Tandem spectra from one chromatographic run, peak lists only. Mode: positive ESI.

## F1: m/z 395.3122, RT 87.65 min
(378.283, 130)
(377.304, 1000)
(359.330, 159)
(353.303, 68)
(351.394, 80)
(349.376, 89)
(337.292, 132)
(335.949, 50)
(335.227, 361)
(323.393, 45)
(321.151, 90)
(307.204, 123)
(293.278, 62)
(277.267, 65)
(263.318, 44)
(251.278, 59)
(233.282, 44)
(223.180, 43)
(207.213, 61)
(193.198, 71)
(191.221, 67)
(179.208, 50)
(165.146, 112)
(151.108, 93)
(139.165, 44)
(127.144, 39)
(125.093, 53)
(109.124, 107)

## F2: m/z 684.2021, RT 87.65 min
(569.397, 37)
(475.001, 58)
(429.089, 316)
(418.996, 71)
(415.037, 26)
(400.985, 98)
(359.029, 1000)
(355.070, 628)
(342.992, 25)
(341.018, 638)
(299.062, 132)
(295.101, 31)
(285.010, 198)
(281.051, 119)
(266.999, 41)
(239.095, 166)
(225.043, 287)
(223.063, 58)
(221.084, 355)
(209.079, 22)
(167.055, 59)
(149.045, 265)
(100.112, 64)

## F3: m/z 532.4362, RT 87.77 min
(523.837, 37)
(516.460, 68)
(515.328, 1000)
(514.453, 395)
(513.792, 44)
(497.293, 118)
(496.504, 99)
(490.206, 38)
(475.310, 89)
(474.327, 168)
(473.290, 76)
(472.124, 180)
(459.253, 37)
(458.272, 49)
(456.356, 36)
(447.342, 60)
(444.384, 54)
(443.541, 47)
(433.328, 236)
(431.280, 40)
(415.162, 48)
(401.183, 46)
(384.310, 37)
(371.276, 38)
(370.160, 57)
(295.174, 36)
(270.968, 43)
(181.077, 42)

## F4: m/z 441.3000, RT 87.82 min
(424.425, 361)
(423.272, 1000)
(405.361, 139)
(395.355, 129)
(385.261, 107)
(384.200, 96)
(383.154, 141)
(381.270, 410)
(367.242, 208)
(365.262, 92)
(353.240, 149)
(323.022, 98)
(315.159, 117)
(311.132, 251)
(309.116, 169)
(295.216, 74)
(293.209, 147)
(287.208, 75)
(283.178, 227)
(269.162, 278)
(267.186, 84)
(259.044, 149)
(255.135, 115)
(253.248, 188)
(251.144, 74)
(237.062, 107)
(205.108, 87)
(123.047, 139)

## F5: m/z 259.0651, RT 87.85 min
(242.169, 444)
(240.964, 718)
(229.275, 28)
(226.239, 53)
(223.105, 105)
(216.985, 1000)
(216.020, 60)
(214.046, 114)
(213.140, 46)
(207.178, 24)
(201.142, 194)
(199.058, 265)
(198.030, 79)
(196.200, 23)
(185.135, 133)
(182.177, 27)
(180.947, 35)
(177.116, 33)
(171.056, 62)
(156.999, 228)
(151.090, 33)
(148.983, 40)
(141.945, 35)
(141.074, 29)
(137.029, 48)
(123.000, 58)
(111.072, 45)
(98.096, 24)

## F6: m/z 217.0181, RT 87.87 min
(200.803, 21)
(200.056, 154)
(199.046, 1000)
(189.245, 146)
(188.134, 25)
(185.212, 59)
(175.956, 655)
(175.171, 267)
(174.164, 22)
(173.011, 557)
(160.106, 23)
(159.203, 149)
(157.998, 185)
(157.100, 750)
(155.928, 75)
(155.051, 404)
(147.048, 50)
(145.123, 40)
(143.095, 34)
(137.127, 86)
(135.148, 58)
(129.139, 67)
(119.056, 50)
(114.154, 47)
(112.067, 28)
(111.134, 66)
(99.038, 34)
(95.114, 32)

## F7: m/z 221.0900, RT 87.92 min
(221.088, 1000)
(179.042, 183)
(161.031, 510)
(160.927, 31)
(136.994, 19)
(133.000, 44)
(118.984, 787)
(116.968, 63)
(104.968, 90)
(102.953, 32)
(90.953, 20)

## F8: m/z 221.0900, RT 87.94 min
(204.093, 148)
(203.128, 1000)
(185.093, 24)
(179.966, 136)
(179.118, 157)
(177.227, 149)
(175.044, 131)
(165.216, 136)
(161.059, 472)
(149.146, 30)
(135.114, 24)
(133.088, 22)
(125.003, 37)
(123.060, 33)
(118.987, 25)
(111.079, 20)
(109.089, 67)

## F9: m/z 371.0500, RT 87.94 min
(371.056, 55)
(353.044, 37)
(329.008, 108)
(310.998, 105)
(268.950, 83)
(195.036, 1000)
(192.898, 25)
(159.015, 21)
(116.968, 139)
(106.087, 24)

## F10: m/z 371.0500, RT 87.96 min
(371.048, 94)
(355.088, 737)
(354.429, 113)
(353.167, 489)
(352.330, 138)
(329.651, 79)
(328.942, 849)
(313.058, 110)
(310.960, 236)
(297.147, 71)
(295.009, 100)
(283.139, 72)
(268.959, 42)
(268.189, 104)
(259.089, 1000)
(255.177, 84)
(241.023, 303)
(239.163, 78)
(237.141, 59)
(211.178, 43)
(208.981, 45)
(195.033, 205)
(146.975, 284)
(128.967, 271)
(123.076, 66)
(110.980, 71)
(106.121, 44)
(100.104, 57)

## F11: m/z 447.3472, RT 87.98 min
(431.085, 23)
(307.172, 317)
(289.084, 1000)
(148.924, 52)
(141.082, 643)
(99.100, 149)

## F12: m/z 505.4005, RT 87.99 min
(496.936, 112)
(489.317, 37)
(488.534, 171)
(487.429, 1000)
(478.367, 38)
(477.411, 51)
(473.293, 58)
(469.453, 51)
(461.324, 65)
(460.441, 63)
(448.353, 68)
(447.133, 238)
(446.341, 56)
(445.396, 328)
(431.397, 58)
(429.362, 64)
(423.254, 60)
(417.354, 153)
(415.184, 55)
(391.161, 42)
(361.371, 74)
(347.376, 49)
(283.167, 79)
(279.306, 45)
(269.272, 64)
(267.051, 36)
(253.253, 40)
(123.099, 58)

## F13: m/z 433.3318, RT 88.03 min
(416.259, 73)
(415.284, 209)
(414.330, 23)
(397.273, 37)
(375.203, 41)
(373.121, 68)
(345.145, 36)
(322.864, 395)
(321.921, 37)
(320.893, 581)
(318.908, 64)
(307.154, 248)
(293.088, 248)
(289.038, 895)
(287.040, 20)
(275.023, 1000)
(239.050, 33)
(210.899, 85)
(208.920, 51)
(167.012, 27)
(148.927, 187)
(141.022, 585)
(127.002, 604)
(123.124, 24)
(99.081, 172)
(85.074, 281)
(83.103, 22)

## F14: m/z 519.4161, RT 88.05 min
(503.109, 111)
(502.330, 213)
(501.396, 1000)
(500.396, 104)
(483.265, 173)
(474.325, 64)
(473.400, 110)
(462.323, 58)
(461.331, 275)
(460.333, 65)
(459.305, 313)
(457.384, 71)
(445.247, 223)
(431.492, 61)
(419.277, 56)
(389.240, 75)
(387.214, 109)
(371.324, 73)
(357.198, 59)
(327.245, 61)
(325.140, 60)
(313.094, 142)
(283.229, 57)
(281.070, 71)
(255.138, 112)
(253.078, 77)
(181.061, 62)
(151.054, 54)

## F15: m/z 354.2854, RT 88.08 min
(337.186, 332)
(336.326, 60)
(175.034, 664)
(103.061, 1000)

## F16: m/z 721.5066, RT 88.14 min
(704.531, 112)
(703.503, 1000)
(685.589, 113)
(676.839, 81)
(665.485, 92)
(663.583, 184)
(661.489, 572)
(660.807, 78)
(659.573, 106)
(647.558, 251)
(643.589, 98)
(636.310, 89)
(633.447, 196)
(627.689, 82)
(623.506, 168)
(619.609, 120)
(603.515, 109)
(591.301, 213)
(575.436, 91)
(563.458, 120)
(561.434, 134)
(533.407, 135)
(531.405, 98)
(517.303, 144)
(497.319, 94)
(477.238, 124)
(447.337, 98)
(361.322, 80)

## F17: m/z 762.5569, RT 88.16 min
(663.452, 22)
(607.391, 98)
(551.328, 131)
(495.266, 65)
(184.073, 426)
(100.112, 1000)

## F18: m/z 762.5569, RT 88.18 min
(745.626, 31)
(744.661, 92)
(702.613, 23)
(664.492, 25)
(663.456, 1000)
(607.442, 100)
(183.997, 77)

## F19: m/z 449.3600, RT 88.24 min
(433.109, 84)
(432.189, 121)
(431.325, 708)
(407.359, 40)
(405.404, 54)
(403.382, 50)
(393.213, 46)
(391.202, 120)
(389.242, 273)
(387.297, 60)
(375.145, 52)
(361.322, 104)
(347.259, 39)
(335.245, 44)
(319.250, 41)
(309.109, 384)
(308.184, 321)
(307.211, 121)
(291.152, 1000)
(290.121, 954)
(289.077, 378)
(150.027, 46)
(148.987, 76)
(143.187, 115)
(142.069, 721)
(141.040, 761)
(100.114, 105)
(85.092, 188)

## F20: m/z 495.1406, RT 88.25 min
(439.204, 226)
(383.141, 137)
(327.078, 27)
(259.065, 1000)
(217.018, 23)

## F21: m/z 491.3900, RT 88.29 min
(482.707, 170)
(474.345, 231)
(473.340, 1000)
(455.313, 108)
(453.498, 49)
(449.769, 94)
(447.374, 63)
(445.391, 96)
(435.230, 216)
(434.301, 64)
(433.300, 260)
(432.340, 75)
(431.279, 506)
(429.450, 89)
(417.328, 110)
(409.254, 50)
(403.340, 291)
(392.291, 147)
(391.293, 102)
(379.343, 61)
(361.316, 74)
(345.240, 64)
(333.255, 62)
(329.136, 128)
(287.161, 46)
(269.159, 62)
(265.186, 47)
(255.174, 71)

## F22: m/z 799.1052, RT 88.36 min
(782.730, 168)
(781.719, 1000)
(780.746, 738)
(763.014, 118)
(755.600, 225)
(741.633, 181)
(740.799, 233)
(739.722, 672)
(738.831, 131)
(737.951, 166)
(725.426, 204)
(711.740, 291)
(699.741, 198)
(667.602, 104)
(657.675, 81)
(637.528, 82)
(625.676, 98)
(605.211, 103)
(552.862, 87)
(547.255, 110)
(539.480, 123)
(537.491, 84)
(525.547, 101)
(524.488, 87)
(437.317, 91)
(429.041, 134)
(411.210, 95)
(389.160, 83)

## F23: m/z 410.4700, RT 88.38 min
(393.337, 461)
(392.360, 792)
(376.273, 52)
(375.305, 166)
(374.356, 154)
(369.134, 150)
(368.253, 62)
(365.264, 117)
(364.303, 66)
(353.141, 88)
(352.217, 58)
(351.242, 218)
(350.316, 277)
(337.172, 65)
(335.354, 52)
(325.281, 62)
(297.114, 52)
(295.122, 53)
(294.302, 57)
(293.208, 70)
(280.208, 51)
(279.209, 65)
(235.226, 57)
(223.156, 74)
(222.186, 50)
(216.992, 1000)
(178.106, 55)
(100.136, 105)

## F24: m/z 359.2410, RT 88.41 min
(342.974, 104)
(342.157, 480)
(341.201, 1000)
(323.146, 136)
(317.181, 208)
(315.167, 107)
(313.177, 171)
(301.163, 104)
(300.069, 141)
(299.027, 652)
(297.081, 91)
(285.152, 245)
(275.232, 111)
(271.128, 408)
(269.177, 76)
(255.172, 145)
(233.158, 96)
(227.062, 83)
(213.000, 101)
(210.979, 165)
(197.102, 124)
(189.145, 114)
(178.965, 87)
(171.118, 103)
(165.209, 109)
(137.078, 154)
(125.073, 98)
(123.039, 192)

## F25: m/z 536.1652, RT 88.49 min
(476.871, 107)
(417.858, 108)
(415.037, 440)
(359.029, 154)
(358.845, 24)
(355.070, 27)
(344.977, 225)
(341.019, 109)
(326.967, 66)
(320.919, 28)
(299.062, 1000)
(281.052, 789)
(239.096, 48)
(225.044, 42)
(223.064, 95)
(221.085, 120)
(167.056, 122)
(149.045, 589)
(147.066, 47)
(100.112, 45)

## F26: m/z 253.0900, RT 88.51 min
(235.167, 32)
(217.159, 33)
(211.153, 24)
(211.031, 228)
(195.100, 48)
(195.036, 48)
(179.068, 65)
(168.984, 1000)
(150.974, 42)
(149.133, 23)
(132.963, 161)
(126.937, 107)
(123.080, 22)
(116.968, 45)
(109.102, 22)
(108.927, 454)
(100.112, 50)

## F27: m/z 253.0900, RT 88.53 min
(236.135, 42)
(235.146, 539)
(225.286, 21)
(217.132, 84)
(210.973, 1000)
(207.162, 84)
(195.146, 195)
(193.030, 176)
(179.135, 53)
(177.143, 25)
(169.056, 75)
(151.147, 21)
(137.091, 23)
(123.075, 49)
(111.146, 25)
(109.118, 23)

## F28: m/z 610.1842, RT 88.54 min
(418.996, 69)
(415.038, 83)
(400.986, 115)
(355.071, 1000)
(344.977, 39)
(299.062, 194)
(285.010, 296)
(283.264, 93)
(281.052, 128)
(267.000, 45)
(239.095, 128)
(221.085, 270)
(167.056, 29)
(149.045, 174)
(100.112, 30)

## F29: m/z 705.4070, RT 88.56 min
(587.697, 58)
(509.746, 68)
(469.329, 184)
(453.218, 213)
(419.216, 61)
(382.763, 58)
(367.242, 62)
(347.660, 52)
(327.080, 133)
(297.165, 57)
(293.981, 70)
(285.943, 49)
(259.065, 1000)
(255.121, 84)
(223.091, 71)
(209.080, 77)
(184.073, 261)
(181.083, 126)
(137.023, 51)
(123.042, 167)
(121.164, 59)
(106.954, 55)

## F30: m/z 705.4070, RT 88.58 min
(688.586, 39)
(687.584, 196)
(686.867, 51)
(661.510, 20)
(647.570, 53)
(645.614, 91)
(631.281, 31)
(617.354, 36)
(579.405, 85)
(575.414, 36)
(573.498, 21)
(564.531, 24)
(559.360, 32)
(545.465, 21)
(531.451, 21)
(517.457, 21)
(515.360, 27)
(501.386, 23)
(469.331, 1000)
(258.991, 597)
(253.246, 22)

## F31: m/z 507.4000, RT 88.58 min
(489.474, 1000)
(481.672, 342)
(448.983, 445)
(419.346, 504)
(407.754, 297)
(369.805, 275)
(364.878, 495)
(346.867, 674)
(321.233, 310)
(302.256, 322)
(282.940, 306)
(271.051, 422)
(243.017, 456)
(211.091, 338)
(151.148, 682)
(149.132, 392)
(142.073, 302)
(137.131, 352)
(137.057, 491)
(123.118, 676)
(123.042, 401)
(121.101, 419)
(117.143, 302)
(111.117, 564)
(109.101, 703)
(100.112, 988)
(97.101, 430)
(95.086, 712)

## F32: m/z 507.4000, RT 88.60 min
(498.818, 60)
(490.371, 186)
(489.390, 1000)
(488.518, 67)
(479.316, 47)
(471.513, 177)
(463.332, 65)
(462.332, 607)
(461.407, 116)
(449.929, 227)
(449.278, 146)
(448.389, 126)
(447.282, 341)
(433.315, 85)
(431.277, 47)
(425.162, 60)
(419.309, 86)
(403.322, 59)
(393.256, 77)
(361.322, 40)
(349.323, 43)
(345.151, 61)
(335.281, 76)
(333.171, 66)
(321.294, 72)
(309.257, 43)
(291.107, 45)
(279.198, 54)

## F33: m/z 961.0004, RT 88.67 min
(944.952, 123)
(943.853, 945)
(942.857, 1000)
(925.749, 633)
(902.818, 451)
(901.662, 226)
(900.856, 262)
(894.820, 68)
(886.745, 103)
(873.573, 83)
(871.789, 80)
(862.978, 100)
(857.572, 133)
(829.721, 74)
(827.739, 79)
(806.722, 116)
(787.731, 81)
(786.656, 94)
(766.969, 84)
(759.729, 81)
(745.068, 106)
(726.561, 132)
(710.645, 77)
(704.595, 113)
(700.932, 71)
(673.583, 66)
(617.621, 79)
(564.437, 67)

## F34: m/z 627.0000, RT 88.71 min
(610.464, 313)
(609.481, 1000)
(608.558, 846)
(586.010, 143)
(584.990, 887)
(581.192, 141)
(569.192, 580)
(568.374, 169)
(567.458, 483)
(566.587, 376)
(553.404, 123)
(542.150, 202)
(540.998, 267)
(497.390, 219)
(451.132, 381)
(427.369, 171)
(423.330, 144)
(383.297, 128)
(367.334, 140)
(352.906, 247)
(341.422, 264)
(325.264, 144)
(321.311, 117)
(309.196, 137)
(295.045, 129)
(255.253, 131)
(223.133, 115)
(220.838, 125)

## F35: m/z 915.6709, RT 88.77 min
(898.806, 22)
(897.828, 79)
(897.023, 33)
(857.784, 22)
(857.109, 29)
(855.780, 65)
(469.301, 1000)

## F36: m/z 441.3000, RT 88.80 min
(424.310, 340)
(423.339, 1000)
(422.345, 198)
(409.232, 108)
(405.393, 153)
(395.375, 200)
(385.207, 139)
(383.233, 477)
(381.213, 612)
(367.170, 315)
(365.213, 117)
(353.178, 199)
(327.022, 111)
(323.202, 182)
(315.191, 293)
(311.182, 230)
(309.276, 194)
(301.225, 139)
(283.257, 279)
(269.197, 356)
(267.066, 202)
(259.072, 146)
(253.042, 209)
(251.064, 192)
(237.048, 142)
(221.007, 214)
(193.098, 119)
(128.991, 129)

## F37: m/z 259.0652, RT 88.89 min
(242.221, 641)
(241.203, 686)
(231.215, 118)
(224.815, 157)
(217.780, 156)
(216.978, 1000)
(215.192, 120)
(213.140, 333)
(212.102, 60)
(211.068, 128)
(205.257, 148)
(203.242, 193)
(202.131, 58)
(201.217, 287)
(200.105, 52)
(199.185, 670)
(184.186, 61)
(182.053, 78)
(175.179, 439)
(173.119, 89)
(163.046, 127)
(161.163, 103)
(160.047, 178)
(159.175, 61)
(157.033, 681)
(134.906, 55)
(130.023, 70)
(125.077, 105)

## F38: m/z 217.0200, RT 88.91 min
(200.133, 126)
(199.139, 1000)
(189.192, 147)
(185.125, 70)
(183.123, 23)
(181.787, 32)
(175.912, 496)
(175.066, 263)
(173.099, 563)
(171.096, 51)
(170.117, 25)
(161.201, 122)
(159.069, 102)
(157.926, 180)
(157.046, 586)
(155.091, 270)
(148.964, 21)
(147.101, 107)
(143.129, 31)
(140.950, 34)
(135.012, 36)
(133.059, 49)
(130.050, 53)
(127.170, 36)
(121.116, 159)
(107.017, 30)
(99.045, 38)

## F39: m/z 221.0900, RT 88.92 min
(221.088, 1000)
(179.042, 85)
(161.031, 290)
(160.927, 20)
(136.995, 8)
(133.000, 20)
(118.984, 316)
(116.968, 22)
(104.968, 32)
(102.953, 12)
(90.953, 7)

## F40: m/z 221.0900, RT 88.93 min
(204.041, 53)
(203.056, 1000)
(193.175, 73)
(180.031, 71)
(179.181, 161)
(178.209, 42)
(177.106, 52)
(175.197, 155)
(165.111, 144)
(163.167, 149)
(161.921, 23)
(160.995, 355)
(151.051, 53)
(149.164, 97)
(137.176, 34)
(135.068, 22)
(133.127, 32)
(119.092, 67)
(109.053, 50)
(81.069, 44)

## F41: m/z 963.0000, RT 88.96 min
(954.062, 155)
(946.873, 210)
(945.771, 1000)
(944.856, 642)
(931.682, 164)
(927.895, 90)
(920.696, 74)
(913.640, 77)
(904.975, 390)
(902.776, 477)
(889.677, 220)
(888.722, 148)
(878.763, 120)
(876.252, 128)
(844.491, 113)
(804.482, 71)
(803.278, 79)
(773.426, 78)
(769.169, 229)
(701.296, 81)
(663.765, 215)
(662.434, 75)
(607.992, 76)
(599.338, 86)
(529.431, 89)
(421.284, 100)
(390.396, 75)
(378.456, 90)

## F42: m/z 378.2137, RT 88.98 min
(363.061, 72)
(362.002, 97)
(361.211, 667)
(360.290, 1000)
(359.356, 109)
(343.228, 125)
(342.366, 82)
(321.145, 113)
(320.118, 232)
(319.240, 90)
(318.075, 208)
(308.123, 110)
(293.207, 77)
(291.206, 118)
(290.299, 93)
(289.310, 55)
(279.250, 79)
(231.150, 55)
(221.127, 80)
(217.169, 96)
(181.118, 54)
(171.042, 70)
(131.051, 72)
(123.086, 160)
(115.094, 127)
(113.056, 160)
(100.118, 71)
(95.055, 71)

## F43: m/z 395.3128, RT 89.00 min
(378.270, 195)
(377.291, 1000)
(359.332, 226)
(353.222, 49)
(351.290, 75)
(349.418, 108)
(337.139, 116)
(336.280, 52)
(335.199, 314)
(333.330, 62)
(321.199, 92)
(307.125, 148)
(283.228, 54)
(263.144, 54)
(251.189, 50)
(249.220, 60)
(235.211, 74)
(233.204, 62)
(209.037, 50)
(207.159, 62)
(193.128, 164)
(191.136, 56)
(165.126, 56)
(151.102, 96)
(139.172, 45)
(137.093, 60)
(123.055, 88)
(109.041, 84)

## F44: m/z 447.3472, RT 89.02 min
(307.126, 272)
(289.088, 1000)
(149.032, 54)
(141.063, 649)
(99.097, 143)
(85.098, 175)

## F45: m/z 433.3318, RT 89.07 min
(433.326, 173)
(416.295, 59)
(415.417, 212)
(414.448, 33)
(397.268, 28)
(375.342, 40)
(373.251, 64)
(359.177, 23)
(345.161, 36)
(329.254, 23)
(323.908, 25)
(322.918, 367)
(321.965, 43)
(320.914, 514)
(318.937, 101)
(307.180, 246)
(293.129, 239)
(289.082, 875)
(275.072, 1000)
(239.037, 41)
(210.884, 53)
(208.919, 50)
(167.080, 29)
(148.947, 166)
(141.060, 681)
(127.068, 554)
(99.073, 146)
(85.086, 355)

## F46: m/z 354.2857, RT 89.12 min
(337.208, 330)
(336.397, 67)
(175.031, 690)
(103.077, 1000)

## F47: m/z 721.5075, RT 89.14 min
(704.608, 277)
(703.544, 1000)
(702.848, 266)
(685.687, 170)
(677.671, 94)
(667.422, 98)
(663.325, 100)
(661.506, 678)
(659.680, 126)
(647.518, 252)
(633.386, 186)
(623.503, 97)
(619.542, 141)
(603.326, 103)
(591.346, 150)
(589.483, 197)
(575.542, 203)
(547.382, 143)
(533.188, 103)
(531.451, 138)
(519.310, 107)
(517.369, 192)
(485.343, 146)
(477.453, 111)
(469.340, 95)
(429.322, 103)
(383.194, 121)
(311.128, 124)

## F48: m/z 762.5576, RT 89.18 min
(607.393, 29)
(551.328, 125)
(495.266, 219)
(439.205, 51)
(185.077, 24)
(184.073, 439)
(125.000, 25)
(100.112, 1000)

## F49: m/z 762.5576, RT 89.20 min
(744.817, 116)
(726.845, 25)
(702.522, 40)
(663.439, 1000)
(662.828, 53)
(607.352, 91)
(507.242, 22)
(433.063, 24)
(283.098, 21)
(183.978, 95)

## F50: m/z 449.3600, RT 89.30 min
(449.366, 500)
(433.155, 109)
(432.262, 75)
(431.384, 822)
(421.478, 49)
(413.386, 75)
(391.321, 130)
(389.363, 256)
(361.344, 76)
(349.378, 45)
(335.244, 40)
(319.239, 60)
(309.198, 348)
(308.185, 218)
(307.246, 80)
(291.156, 1000)
(290.136, 853)
(289.172, 301)
(277.219, 47)
(267.264, 38)
(263.256, 43)
(249.219, 36)
(150.009, 74)
(148.906, 57)
(143.101, 202)
(142.080, 562)
(141.096, 688)
(100.067, 62)

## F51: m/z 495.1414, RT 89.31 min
(439.204, 240)
(383.141, 350)
(327.079, 206)
(259.065, 1000)
(217.018, 42)
(156.961, 20)

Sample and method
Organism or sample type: Mus musculus
Mass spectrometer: LTQ Orbitrap Velos
This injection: method: lipidomics LC-MS/MS positive mode, LTQ Orbitrap Velos; time: 2 days; material: lung; treatment: mock infection (PBS)
Data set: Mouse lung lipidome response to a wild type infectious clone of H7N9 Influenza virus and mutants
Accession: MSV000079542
